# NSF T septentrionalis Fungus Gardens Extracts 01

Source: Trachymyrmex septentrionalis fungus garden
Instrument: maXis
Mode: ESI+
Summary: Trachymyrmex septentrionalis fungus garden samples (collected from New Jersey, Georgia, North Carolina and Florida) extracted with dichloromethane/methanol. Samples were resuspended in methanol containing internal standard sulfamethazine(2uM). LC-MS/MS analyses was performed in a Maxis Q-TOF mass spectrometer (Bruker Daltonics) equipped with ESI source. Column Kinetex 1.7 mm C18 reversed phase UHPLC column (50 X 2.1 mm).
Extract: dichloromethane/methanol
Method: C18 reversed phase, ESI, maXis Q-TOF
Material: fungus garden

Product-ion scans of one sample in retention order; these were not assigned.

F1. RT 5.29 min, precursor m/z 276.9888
170.0951	11
173.1304	6
187.0517	6
189.0680	5
203.0835	13
205.0996	11
205.9420	5
210.1336	5
215.0863	100
217.0917	5
217.9834	6
218.0750	4
218.1018	6
219.0773	25
226.0927	5
229.0934	5
231.0779	8
232.0868	6
233.0957	19
234.1260	6
237.0918	6
242.0683	6
243.0786	73
244.0867	52
244.2035	4
245.1293	6
247.0768	5
250.7591	4
259.1081	6
260.0828	10
260.1097	8
261.0885	62
262.0884	5
274.2653	5
275.0682	6
275.1447	7

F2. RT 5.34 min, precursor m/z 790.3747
226.0660	2
249.1121	1
263.0904	1
265.1092	1
267.1210	43
268.1241	7
281.1002	4
286.0966	8
346.1227	6
369.1670	3
387.1777	100
388.1805	25
389.1848	3
404.2030	3
406.1487	1
409.1593	37

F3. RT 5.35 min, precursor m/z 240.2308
199.9210	3
222.1866	6
240.2299	100

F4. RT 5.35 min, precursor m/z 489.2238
179.0826	21
187.0577	16
189.0382	15
193.0818	15
196.0249	23
197.0907	15
207.1075	33
208.0941	15
209.1022	21
225.1085	19
226.0602	24
237.0439	17
241.0803	29
249.1112	100
257.0279	15
260.1297	15
263.0567	17
270.0531	18
270.1529	38
281.1365	16
286.0373	22
299.0278	18
303.1664	30
318.0645	24
324.6970	25
349.1277	20
366.0919	19
375.1870	18
408.1551	15
425.1350	28
434.2120	15
444.2905	21
455.2136	16
468.1884	16
470.0323	15
486.2813	16

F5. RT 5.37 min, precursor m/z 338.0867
166.9836	25
167.9939	50
169.0002	43
185.0257	18
185.1294	28
186.1310	16
189.1664	18
193.0953	19
207.1080	15
210.1653	22
213.0913	31
218.0698	15
222.0946	18
234.0346	18
237.0958	21
239.0701	21
239.1750	26
240.1037	15
245.2263	38
248.1962	17
254.0993	37
254.1626	26
258.0389	23
258.1351	30
268.1170	22
273.2217	41
292.0771	42
292.2231	16
302.0649	23
303.1048	25
305.1381	17
319.2704	17
320.0743	63
321.0776	46
324.2653	17
338.0831	100

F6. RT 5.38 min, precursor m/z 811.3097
212.7639	3
230.1134	2
241.2520	2
247.1517	2
264.0995	3
282.9987	3
318.1185	2
346.6707	2
409.1562	48
410.1693	7
411.1604	3
421.0210	3
421.3175	3
423.1246	3
424.1595	2
425.1351	100
426.1396	13
427.1384	9
427.2228	4
457.1584	2
461.0942	2
469.7240	2
471.1955	2
474.0117	2
476.5360	2
501.0252	3
543.7584	2
550.2984	3
663.2908	2
669.3357	3
673.2774	3
674.2887	3
685.2208	3
692.3194	2
693.3255	3
755.2836	3

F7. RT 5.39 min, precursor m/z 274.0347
167.9937	100
168.9985	16
169.9879	35
184.1044	9
185.0431	13
191.1430	11
192.1638	12
193.0986	8
201.1457	9
203.1418	13
205.1189	4
209.1296	8
212.2382	10
213.1683	7
215.0874	7
217.1664	10
218.1548	7
225.0885	13
227.1771	12
231.1159	8
232.1196	13
233.0631	12
237.0832	10
241.0898	10
241.2325	8
244.7263	12
247.0785	9
247.1433	8
249.0899	6
255.1409	9
255.1689	14
255.2524	8
256.0695	8
272.2090	10
272.2317	17
272.2621	7

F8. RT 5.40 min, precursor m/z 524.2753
167.9939	10
169.0580	6
182.1649	7
194.0055	7
196.1353	7
197.0942	9
197.1353	7
206.1452	7
213.0893	100
225.0893	43
226.0899	6
227.1779	6
251.1412	8
271.1049	8
299.1072	7
301.1296	7
311.0054	7
312.1963	22
319.1331	8
336.1427	6
337.2499	7
338.2463	7
343.1317	7
360.0357	6
363.2303	7
365.1128	7
366.1121	8
368.0951	8
373.3640	6
376.0326	9
379.2808	8
385.2888	9
409.1588	25
460.2902	9
506.1449	7
513.1504	7

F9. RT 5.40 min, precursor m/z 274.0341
167.9939	100
168.9948	28
169.9880	11
173.1005	5
173.1390	7
178.0401	4
181.1423	5
184.1122	7
193.9978	5
199.1475	6
200.0631	4
201.1589	5
204.1414	5
213.2387	4
214.1189	5
216.1461	8
218.1054	4
225.9880	5
228.0829	5
229.1930	5
231.0806	7
231.2476	5
235.1673	5
241.2372	9
243.9563	4
245.1285	4
246.0944	6
247.0974	6
254.2502	5
257.1288	5
258.1261	11
259.1581	5
260.1482	5
268.1323	6
272.1454	5
272.2350	7

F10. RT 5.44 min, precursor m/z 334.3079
175.1494	9
177.0881	9
181.1206	10
185.1329	25
187.1436	12
197.1322	21
198.1347	8
200.1387	36
201.1255	15
207.1695	15
211.1481	9
212.9854	9
213.0831	9
217.0862	9
225.1325	10
231.1516	10
232.2158	11
233.0932	10
240.2373	12
242.2028	10
243.1352	9
250.1561	59
251.1613	10
253.1310	8
255.1309	8
263.1568	8
263.2086	10
271.1082	9
271.2033	21
285.2133	9
287.1615	10
288.2343	9
289.2101	17
299.1924	10
332.2348	88
334.3104	100

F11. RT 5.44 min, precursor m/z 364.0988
167.0820	2
171.0978	2
177.0690	4
183.0811	4
185.0959	6
186.0969	2
191.0398	3
194.0787	2
195.0826	14
197.0595	3
198.0681	7
198.1547	2
201.1633	2
203.1017	2
207.0076	2
207.1895	2
211.0087	2
211.1130	2
213.0586	2
213.0903	100
214.0925	12
220.1726	3
223.0766	2
225.0867	2
247.0237	2
248.1631	2
251.0791	2
252.0954	2
262.0022	2
280.0604	2
282.1833	2
284.1295	3
284.2024	2
303.2280	3
312.1929	2
317.0731	3

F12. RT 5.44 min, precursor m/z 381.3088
167.9917	7
170.0720	7
176.0623	10
182.1587	7
185.0964	15
195.0736	8
198.0656	8
199.0667	7
201.0624	7
211.1431	9
213.0897	100
214.0947	10
216.1735	7
219.1005	7
227.1850	7
233.0925	12
243.1012	10
245.1144	11
247.0985	9
249.9272	10
250.0990	7
267.0973	8
267.1637	9
268.1154	7
273.2138	8
282.0407	7
282.2401	7
286.2563	8
300.1625	8
319.0492	9
332.0338	7
336.1992	8
342.2575	10
357.2278	7
361.1842	14
379.1938	9

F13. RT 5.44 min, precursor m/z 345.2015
199.1097	15
205.1015	12
207.1102	11
208.0618	11
216.0996	9
225.0919	10
225.9831	10
231.0274	13
232.1284	19
237.1863	13
239.0714	13
240.2291	12
241.0815	12
245.1229	10
246.1029	12
249.0999	10
254.1186	9
254.2478	24
255.1116	17
261.1048	61
261.1484	30
262.1576	100
263.1557	30
266.1451	19
266.2431	10
268.1915	9
270.1176	15
272.2362	9
279.0536	9
283.2782	15
284.2549	29
285.1204	10
285.2611	12
310.0880	8
326.9672	13
345.2045	89

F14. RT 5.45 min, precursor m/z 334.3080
172.1241	5
175.1519	4
180.1127	4
185.1322	7
187.1466	5
189.1589	4
191.1051	5
199.1525	8
200.1431	20
201.1347	6
203.1610	4
205.1180	5
207.0859	4
208.9066	4
213.0932	8
227.1011	4
227.1803	5
228.1469	3
229.0836	3
235.1258	5
243.2059	4
243.9916	6
245.2253	5
249.1403	8
250.1570	54
251.1617	23
252.1666	7
253.1940	10
254.0956	5
257.2997	5
264.2603	7
271.1990	6
272.2066	5
280.2593	4
332.2341	74
334.3087	100

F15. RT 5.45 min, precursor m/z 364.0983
168.0879	5
170.0733	2
176.0553	2
181.0603	3
183.0876	5
185.0935	14
195.0781	11
195.1182	3
196.0809	6
197.0549	2
197.0870	2
198.0634	4
205.0979	2
210.0699	3
212.0807	2
213.0891	100
214.0938	7
215.0904	3
216.1803	2
218.1560	2
233.1582	2
236.1185	2
236.1458	3
237.0901	3
257.2265	5
259.0546	2
265.1659	2
274.1720	2
282.1075	3
289.1935	2
296.1019	2
317.0712	2
319.0746	2
331.1343	2
337.1985	2
361.2486	2

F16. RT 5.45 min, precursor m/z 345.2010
165.0827	19
189.0549	16
196.1217	13
198.0685	15
200.1441	17
201.0244	26
201.1454	19
206.0608	13
206.9834	16
212.0282	20
225.0856	21
225.1397	15
231.1038	13
237.0918	26
240.2423	12
245.1129	12
248.0762	16
254.2451	27
261.1099	42
261.1358	17
262.1170	25
262.1548	100
264.1733	15
265.2058	14
267.1787	12
272.0533	16
283.2643	11
284.2571	22
309.1049	15
309.1587	12
319.0632	14
327.1733	23
327.3023	17
342.2179	15
343.2111	26
345.2035	64

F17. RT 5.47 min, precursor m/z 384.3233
181.0902	13
181.1038	15
183.0783	17
187.1460	16
191.1114	20
196.0821	12
215.1391	16
217.0942	15
217.1176	12
218.1531	24
225.0888	18
231.1134	16
234.1534	13
235.1140	13
235.1402	19
240.1805	17
242.1942	23
255.0401	19
257.1879	13
263.1045	17
265.2087	14
267.1267	12
269.1181	14
270.1493	14
303.2636	18
307.0759	13
307.2026	16
313.1249	15
314.2790	24
320.1047	14
321.1527	14
349.1054	17
357.0771	15
364.2598	14
382.2770	19
384.3266	100

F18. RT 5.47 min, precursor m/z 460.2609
188.0952	4
205.1003	4
213.0928	4
217.1225	5
225.0938	7
226.0906	3
231.1145	4
243.1006	5
244.1097	100
245.1117	25
254.1122	5
266.1753	6
279.2255	3
285.0981	3
312.1040	3
317.1086	3
317.1758	3
319.1404	4
323.2369	3
326.1886	14
327.1925	7
331.0833	4
359.1777	4
360.1711	52
361.1758	23
362.2601	11
363.2059	3
364.1544	4
378.1817	9
378.3350	3
379.1795	3
380.1547	5
430.2382	3
442.2556	6
444.0535	3
460.2612	14

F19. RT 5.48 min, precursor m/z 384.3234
173.0222	8
179.0851	17
179.1223	8
185.1309	7
197.1331	10
198.0416	7
203.0851	8
211.0764	8
213.0926	17
215.0843	11
219.1150	13
225.1441	8
234.0891	6
237.0847	12
238.0967	13
239.1757	7
240.1067	9
248.0968	9
254.1564	7
257.1881	22
257.2195	8
280.2027	7
281.1902	10
284.1982	8
286.1590	8
287.1146	7
303.2430	9
306.1452	8
310.9847	8
314.2819	9
319.1117	7
337.0756	15
352.0823	8
356.1553	7
381.2073	7
384.3241	100

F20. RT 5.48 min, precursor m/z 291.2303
175.1440	37
186.0846	22
189.1575	19
193.0948	26
194.1184	21
196.0742	23
197.1308	27
201.0209	23
201.1598	25
214.1687	16
215.0842	39
216.0904	21
217.1084	18
217.1884	30
218.1243	23
225.1353	16
231.1181	45
233.0936	22
239.0882	19
239.1406	20
243.0857	36
245.2288	100
251.1702	20
255.1128	25
256.1784	29
259.9339	29
261.0833	22
262.1257	23
266.1357	24
273.2273	22
275.1004	24
275.1695	30
276.1662	16
289.1576	20
289.2388	33
289.2672	30

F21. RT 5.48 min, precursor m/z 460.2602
175.0402	4
213.0928	12
214.1657	5
225.0878	8
227.0871	3
230.0289	3
235.0709	6
237.0899	4
244.1111	100
245.1138	17
246.7780	3
250.1587	4
253.0663	4
255.0931	3
263.1805	3
266.2003	4
268.1678	4
269.1084	4
287.1282	4
287.1817	4
293.0940	6
305.1120	5
313.1756	4
326.1869	19
327.1880	5
360.1735	43
360.2760	4
361.1704	25
362.2700	5
368.0575	4
378.1821	16
378.3421	4
415.3672	4
440.1391	3
443.2518	4
460.2642	15

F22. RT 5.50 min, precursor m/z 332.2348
183.0786	3
185.1344	4
193.1098	5
197.0892	3
200.1427	29
201.1472	4
202.1145	4
203.0205	3
205.0192	3
210.0696	4
213.0858	3
215.1392	3
219.0755	3
221.1297	7
222.1407	4
225.0851	4
232.0942	4
233.1290	3
233.1716	6
235.1361	5
245.1506	4
248.1385	12
249.1211	6
249.1465	3
250.1593	63
251.1642	19
252.1671	4
255.1704	5
255.2034	4
262.2134	4
271.2062	5
272.1974	8
299.2219	4
324.1993	3
330.1312	3
332.2354	100

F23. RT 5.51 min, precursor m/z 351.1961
179.0874	11
180.0928	9
192.1312	11
195.1217	8
197.1040	11
199.1546	8
200.1355	10
207.1145	12
214.1723	10
220.1394	11
225.0892	13
226.0892	9
229.0765	11
229.1930	33
230.1981	12
231.1238	11
237.0833	9
245.2250	19
255.0850	9
255.1356	11
255.2067	34
256.2127	14
268.1783	10
269.1853	9
270.1741	8
271.1125	10
272.1388	20
275.2405	9
287.0318	9
289.1527	8
289.1840	10
305.1913	100
306.1966	29
334.1252	13
337.1493	9
351.1912	22

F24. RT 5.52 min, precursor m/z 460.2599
191.1470	1
199.0566	1
209.1077	1
213.0886	3
214.1592	2
225.0901	4
242.0992	2
243.1028	2
244.1103	100
245.1139	20
246.1177	2
258.1564	1
267.2484	2
269.0698	1
279.2305	3
299.2073	1
326.1909	12
327.1933	1
331.1269	2
346.0900	2
350.2268	1
356.0579	1
358.1541	2
359.1605	2
360.1713	49
360.4064	1
361.1753	20
362.1814	3
362.2984	1
378.1794	5
378.3333	2
379.1923	3
391.1982	1
442.2469	3
442.4046	1
460.2607	10

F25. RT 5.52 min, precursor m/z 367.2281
187.1445	12
203.1053	9
203.1379	10
209.1322	18
211.0199	8
213.1170	11
214.0613	9
219.1359	19
225.1649	13
226.0596	9
229.1916	22
243.2146	8
244.1103	25
244.1467	9
245.1444	8
255.2081	16
257.2262	100
258.2294	26
261.1006	11
261.2310	10
262.1983	10
269.1922	9
276.1161	12
286.0306	18
292.1258	8
305.1893	12
313.1371	10
317.0703	8
320.1343	12
329.1967	10
331.2119	9
338.1348	11
348.1323	43
349.1396	13
358.1105	8
365.2629	12

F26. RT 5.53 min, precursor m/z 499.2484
188.1156	3
195.1340	4
207.0757	3
225.0961	5
237.0922	4
246.1036	3
255.1980	4
256.0978	5
257.0956	5
270.2443	5
288.1486	3
325.1943	3
327.1096	3
328.1856	5
329.1788	3
331.1340	10
337.1927	3
349.0979	4
361.1398	4
362.2774	3
385.2140	4
389.2173	5
394.2933	3
400.1334	4
402.3118	3
403.0418	4
403.1376	6
404.2205	4
405.1076	4
416.2418	3
417.0511	3
417.2341	3
430.2345	4
496.3050	4
497.2655	6
499.2465	100

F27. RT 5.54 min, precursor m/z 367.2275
176.1522	10
187.1481	10
189.0380	15
197.1309	14
201.1638	21
202.0446	11
207.0784	10
211.1456	11
213.0884	15
222.0912	14
224.1003	10
229.1976	11
235.1043	15
241.2016	11
246.0921	12
247.0950	11
247.1623	13
248.1014	12
248.1595	11
253.1463	13
257.2243	100
258.2295	12
268.1039	10
270.1077	12
283.2666	10
284.1964	14
285.1905	14
286.1859	10
286.2116	10
288.1931	11
291.1012	14
297.1830	11
313.1063	11
344.1232	13
348.2580	16
367.2307	18

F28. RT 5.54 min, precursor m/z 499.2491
181.0997	8
196.0780	5
218.1481	8
225.0958	8
237.0932	8
247.1459	5
265.9532	8
268.1621	6
289.1179	6
297.1659	6
313.3004	7
323.0564	6
325.1880	8
331.1270	12
342.1216	6
355.0798	6
357.1412	5
359.2621	6
366.0406	6
370.0847	6
372.1275	5
373.2776	5
377.1052	6
379.0864	6
382.2553	7
413.9437	6
433.9340	7
436.2387	7
440.2361	7
451.3808	6
455.9297	8
461.1731	8
480.2361	5
481.2453	6
497.2794	10
499.2437	100

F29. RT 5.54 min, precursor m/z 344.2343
164.0181	8
173.0942	9
173.1276	7
181.0631	8
200.1392	11
201.1466	8
202.1446	11
214.0913	8
221.1206	7
228.0908	7
243.1576	9
244.1086	8
245.1273	9
246.1527	8
250.1433	7
251.1840	7
254.1134	9
255.0955	7
257.0044	8
259.1743	8
260.1021	27
260.1424	100
261.1447	22
262.1577	77
263.1562	16
264.1665	7
265.1595	7
274.1193	11
275.1295	8
299.1251	5
324.1623	9
326.3008	6
331.1641	8
342.2169	28
342.2787	6
344.2358	88

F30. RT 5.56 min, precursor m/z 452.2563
169.9929	7
175.0334	7
193.0870	9
194.0744	8
215.2026	8
219.0735	13
222.1072	9
223.0751	11
224.1637	7
225.0927	7
226.0872	8
228.0992	10
230.1167	9
241.1942	11
248.1561	11
255.1159	10
255.2246	8
263.1018	10
279.1160	8
280.2474	8
292.1306	8
302.1005	16
303.1124	12
306.0937	8
307.1481	10
317.1312	45
318.1354	30
320.1139	22
321.1434	8
331.1300	13
333.1351	8
335.1383	100
336.1443	50
354.1190	8
437.1564	8
450.1790	7

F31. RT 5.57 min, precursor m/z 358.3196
190.1570	4
191.1577	6
193.0914	3
202.1611	4
204.0116	5
211.0671	5
213.1303	9
221.0196	6
223.1461	5
225.1607	6
228.1451	8
230.1887	11
231.0853	5
232.1006	7
233.1892	3
237.0820	6
241.1007	4
242.1569	4
247.2154	100
248.2189	8
249.2268	6
249.2552	4
266.8529	5
268.2629	6
274.1428	4
276.0654	4
276.2245	3
277.1642	7
302.1924	4
310.2378	4
320.1468	3
328.2683	3
339.1245	4
341.2339	3
342.1241	4
343.1394	5

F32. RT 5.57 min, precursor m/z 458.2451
185.1296	2
191.0774	2
209.1418	2
213.1735	2
216.1241	2
233.0955	2
238.0862	2
240.0549	2
242.0995	2
244.1110	100
244.1537	3
245.1125	11
254.2113	2
284.1748	2
289.2197	2
319.0023	2
326.1925	7
327.0987	2
335.0631	2
338.9917	2
343.1221	2
357.1199	2
357.1559	2
358.1214	2
358.1501	5
359.1529	5
360.1715	5
361.1751	4
376.1661	58
377.1743	19
377.2204	2
378.1707	4
378.3540	2
379.1817	2
419.1697	2
442.4019	2

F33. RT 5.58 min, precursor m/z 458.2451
207.0786	3
213.0900	7
214.0914	3
225.0918	3
227.0994	2
233.0950	2
243.0247	2
244.1114	100
245.1140	21
246.1161	3
254.1184	3
254.1516	4
260.0643	3
266.1573	2
268.9431	3
283.1540	2
289.2152	2
315.1430	3
319.1201	2
326.1877	9
331.1278	2
351.1524	2
351.3337	2
358.1545	7
360.1716	5
369.2401	2
376.1646	71
377.1701	9
378.1716	6
383.0648	2
395.2376	3
421.1594	2
424.1391	2
440.3315	2
455.2195	2
458.2435	9

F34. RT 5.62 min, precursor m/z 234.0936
176.0868	10
186.9307	6
193.0059	9
203.0833	9
218.1213	6
219.0404	5
222.1022	9
225.0449	7
230.0942	7
234.0929	100

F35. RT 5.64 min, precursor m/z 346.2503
167.9851	3
169.1069	3
182.0710	2
194.0123	4
197.0970	3
200.1433	100
201.1432	15
206.0953	5
208.1270	4
210.0999	6
213.1581	5
215.9937	4
217.1164	5
219.0839	3
251.1943	3
253.1777	3
261.1033	4
262.1566	53
263.1580	13
263.2008	3
264.1739	43
265.1760	15
267.1828	3
272.0490	5
277.1256	3
279.0797	2
299.1602	3
309.3063	3
314.1502	3
315.1428	5
317.1317	4
326.1931	3
344.1615	3
344.2337	93
344.2998	3
346.2486	67

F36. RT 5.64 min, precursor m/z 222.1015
167.9945	7
183.0551	6
193.0885	4
194.0736	6
195.0892	10
196.0802	4
202.0759	5
222.1030	100

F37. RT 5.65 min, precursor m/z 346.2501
174.0193	2
185.1322	2
189.1250	3
192.0984	2
193.0945	2
197.1003	3
199.1426	2
200.1413	59
201.1486	10
202.1442	2
203.1065	3
225.0917	4
231.1015	2
241.0896	3
244.1962	3
246.1575	2
248.1032	2
248.2056	2
252.0487	2
253.0928	2
253.1166	2
262.1574	44
263.1601	16
264.1744	49
265.1783	12
265.2401	2
270.1460	3
282.2665	2
301.2320	2
318.1690	2
320.2153	2
327.2160	2
329.1946	2
334.1345	2
344.2340	52
346.2507	100

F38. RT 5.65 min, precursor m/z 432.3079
173.1329	62
174.1333	10
175.1472	10
181.0976	10
182.0954	8
185.1531	12
193.1553	11
200.1519	10
208.0699	9
211.1635	11
213.1061	8
215.0831	15
223.1450	8
225.0975	8
225.1570	20
234.2264	9
252.1242	12
256.1389	16
259.1267	8
286.1797	10
306.1097	9
314.1535	8
321.9982	10
327.2257	100
328.2211	16
330.1657	10
343.2024	9
351.0732	10
355.1526	12
375.2108	10
388.1474	10
401.3154	11
429.2850	10
430.1502	9
430.2992	12
432.3074	36

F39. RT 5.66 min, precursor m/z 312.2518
176.1449	7
184.1694	12
187.1143	7
193.0607	7
193.0941	8
194.1501	31
195.1575	13
200.1065	7
202.1006	7
209.1159	7
212.1157	7
212.1622	38
213.0879	4
213.1648	33
215.0893	4
218.1141	5
225.0913	7
229.0966	7
229.1271	4
229.1733	9
232.1232	7
243.0810	6
243.2065	7
247.1998	9
249.2124	6
265.1774	5
266.2405	10
275.0111	5
277.1605	8
283.1019	8
294.1612	10
297.0853	4
297.1210	6
310.1477	8
310.2094	7
310.2504	100

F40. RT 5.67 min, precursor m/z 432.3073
169.9890	7
173.1314	100
174.1373	12
175.0892	10
185.1345	18
199.1475	7
201.0668	7
201.1612	9
202.1297	8
204.0954	8
205.0742	10
215.1008	7
223.0768	8
223.1479	11
243.0797	9
246.1652	7
246.9786	9
247.0796	8
250.0800	7
253.1193	9
265.1938	31
274.1235	7
327.2306	59
336.1961	11
343.1275	9
352.1670	9
371.1462	9
401.3009	8
401.6878	13
415.3310	9
416.0544	8
429.2722	16
429.3065	10
430.2473	9
430.3123	10
432.3122	36
